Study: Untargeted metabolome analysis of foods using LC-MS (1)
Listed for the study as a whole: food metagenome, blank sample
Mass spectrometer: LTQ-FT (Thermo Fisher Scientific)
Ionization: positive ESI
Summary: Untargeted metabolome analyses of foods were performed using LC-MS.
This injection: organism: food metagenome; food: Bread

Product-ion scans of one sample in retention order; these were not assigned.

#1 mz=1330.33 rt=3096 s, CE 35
1147.894;9999

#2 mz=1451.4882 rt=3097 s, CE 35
1425.799;9999
1127.716;2776
1371.146;1551
1423.680;1432
1332.708;942
800.774;821
1428.435;718
1283.283;570

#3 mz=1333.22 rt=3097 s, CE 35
1195.254;9999
829.542;7782
880.264;6479
1303.423;5986
845.633;5283
609.788;4775
835.540;2062
404.011;1555
1267.191;1555

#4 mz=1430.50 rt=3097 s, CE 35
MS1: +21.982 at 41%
1324.089;9999
504.303;5019
644.146;4956
851.110;3947
518.969;3496
1400.954;2795

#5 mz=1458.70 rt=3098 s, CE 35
1156.711;9999
842.358;8183
1046.729;7934
917.468;3950
1440.789;3928

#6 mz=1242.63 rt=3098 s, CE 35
1224.802;9999
1176.407;7416
950.529;7065
1121.989;5258
1172.410;4526
901.485;4404
565.601;4231
814.615;4209
757.126;4055
1170.743;3838
789.475;3703
1201.634;3379
1158.265;3354
980.702;3286
849.547;3283
972.933;2595
1212.926;2517
1048.694;2433
991.723;2169
1183.784;1620
701.792;1351
1017.853;1142

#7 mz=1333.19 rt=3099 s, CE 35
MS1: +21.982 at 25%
1246.651;9999
1231.635;9682
1313.001;3801
1317.937;1846

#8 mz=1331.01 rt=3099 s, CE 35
1214.574;9999
1313.861;8236
1268.739;6840
1303.228;3645
1244.771;3147

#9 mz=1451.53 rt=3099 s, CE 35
1437.939;9999
1173.736;9291
844.607;7699
1352.103;2197
690.519;1237
854.516;1121

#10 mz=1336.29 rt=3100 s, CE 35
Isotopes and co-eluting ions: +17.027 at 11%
1136.760;9999
439.037;5273
914.690;4116
1317.804;2168

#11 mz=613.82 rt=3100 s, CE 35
597.107;9999
560.774;5937
595.509;5649
466.565;4106
554.099;3078
596.297;2839
463.155;2595
351.277;1709
269.024;1708
532.017;1460
498.121;1169
399.294;705

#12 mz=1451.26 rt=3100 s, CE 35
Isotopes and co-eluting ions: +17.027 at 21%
1432.948;9999
1433.832;2873
